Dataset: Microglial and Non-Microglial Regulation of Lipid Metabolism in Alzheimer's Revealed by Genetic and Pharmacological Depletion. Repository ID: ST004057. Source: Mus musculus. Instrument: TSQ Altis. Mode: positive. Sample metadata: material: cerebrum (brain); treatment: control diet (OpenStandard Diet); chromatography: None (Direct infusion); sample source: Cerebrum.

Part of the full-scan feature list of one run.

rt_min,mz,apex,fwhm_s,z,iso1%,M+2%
0.22,629.0,3.3e5,4,-,-,-
0.22,928.2,2.4e5,15,-,-,-
0.23,935.9,4.3e5,4,-,-,-
0.23,899.3,4.0e5,17,1,80,-
0.23,647.1,3.2e5,14,-,-,-
0.23,844.1,2.7e5,8,-,-,-
0.23,935.2,2.2e5,14,-,-,-
0.25,919.2,2.9e5,9,-,-,-
0.25,536.8,2.7e5,4,-,-,-
0.27,659.9,3.6e5,11,-,-,-
0.27,727.1,2.6e5,16,-,-,-
0.27,591.7,2.1e5,16,-,-,-
0.28,552.0,3.1e5,10,-,-,-
0.28,857.3,2.8e5,5,-,-,-
0.28,897.4,2.6e5,11,-,-,-
0.28,975.3,2.0e5,22,-,-,-
0.28,535.6,1.6e5,6,-,-,-
0.30,749.2,8.0e5,5,-,-,-
0.30,973.2,2.0e5,9,-,-,-
0.32,916.4,2.4e5,9,-,-,-
0.32,920.6,2.1e5,22,-,-,-
0.32,990.5,1.7e5,7,-,-,-
0.32,539.7,1.4e5,7,-,-,-
0.33,996.9,3.9e5,5,-,-,-
0.33,525.7,2.8e5,9,-,-,-
0.33,651.8,2.6e5,9,-,-,-
0.33,869.3,2.4e5,13,-,-,-
0.33,874.1,2.3e5,10,-,-,-
0.33,627.9,2.0e5,13,-,-,-
0.35,879.0,2.2e5,21,-,-,-
0.35,665.0,2.0e5,17,-,-,-
0.35,554.0,1.9e5,6,-,-,-
0.37,596.7,2.9e5,5,-,-,-
0.37,635.6,2.6e5,16,-,-,-
0.37,939.9,2.4e5,42,-,-,-
0.37,936.3,2.0e5,18,-,-,-
0.37,881.9,2.0e5,9,-,-,-
0.37,967.4,1.7e5,11,-,-,-
0.38,613.4,2.3e6,4,-,-,-
0.38,612.5,7.4e5,6,-,-,-
0.38,824.2,3.2e5,9,-,-,-
0.38,621.0,2.5e5,6,-,-,-
0.38,947.7,2.5e5,13,-,-,-
0.38,650.1,1.9e5,18,-,-,-
0.40,731.2,3.2e5,11,-,-,-
0.40,931.2,3.1e5,21,-,-,-
0.40,826.1,2.6e5,23,-,-,-
0.40,865.0,2.4e5,6,-,-,-
0.40,971.4,2.3e5,13,-,-,-
0.40,557.1,2.3e5,21,-,-,-
0.40,656.8,2.3e5,6,-,-,-
0.40,994.4,2.1e5,7,-,-,-
0.40,830.1,1.9e5,7,-,-,-
0.40,664.0,1.9e5,15,-,-,-
0.42,902.0,2.9e5,29,-,-,-
0.42,958.5,2.2e5,36,-,-,-
0.43,888.1,3.2e5,6,-,-,-
0.43,638.4,1.9e5,35,-,-,-
0.43,925.4,1.8e5,9,-,-,-
0.43,665.8,1.8e5,30,-,-,-
0.45,651.1,3.2e5,17,-,-,-
0.45,951.2,2.2e5,21,-,-,-
0.47,861.0,3.2e5,15,-,-,-
0.47,858.2,2.3e5,8,-,-,-
0.47,592.1,1.8e5,18,-,-,-
0.47,887.1,1.7e5,10,-,-,-
0.48,714.7,6.0e5,7,-,-,-
0.48,895.7,2.7e5,15,-,-,-
0.48,960.4,2.5e5,19,-,-,-
0.48,908.2,2.2e5,10,-,-,-
0.48,626.8,2.2e5,11,-,-,-
0.48,542.2,1.8e5,43,-,-,-
0.50,677.6,7.7e5,10,-,-,-
0.50,919.3,3.0e5,17,-,-,-
0.50,890.8,2.7e5,23,-,-,-
0.50,917.5,2.6e5,14,-,-,-
0.50,880.7,2.2e5,34,-,-,-
0.50,978.3,2.2e5,12,-,-,-
0.50,988.4,2.1e5,9,-,-,-
0.50,890.0,1.5e5,5,-,-,-
0.52,624.5,5.8e5,3,-,-,-
0.52,623.7,4.7e5,14,-,-,-
0.52,918.4,2.6e5,12,-,-,-
0.52,941.1,2.5e5,7,-,-,-
0.52,906.6,2.5e5,39,-,-,-
0.52,911.2,2.3e5,13,-,-,-
0.52,550.9,2.1e5,6,-,-,-
0.52,640.8,1.8e5,6,-,-,-
0.53,871.7,1.3e6,5,-,-,-
0.53,872.6,1.2e6,5,-,-,-
0.53,562.9,3.3e5,10,-,-,-
0.53,538.6,1.5e5,7,-,-,-
0.55,553.6,3.5e5,8,-,-,-
0.55,883.9,3.2e5,9,-,-,-
0.55,870.2,2.4e5,7,-,-,-
0.55,935.5,2.3e5,10,-,-,-
0.55,864.1,2.2e5,9,-,-,-
0.55,829.3,2.0e5,8,-,-,-
0.55,873.2,1.9e5,8,-,-,-
0.57,892.6,7.9e5,4,1,50,-
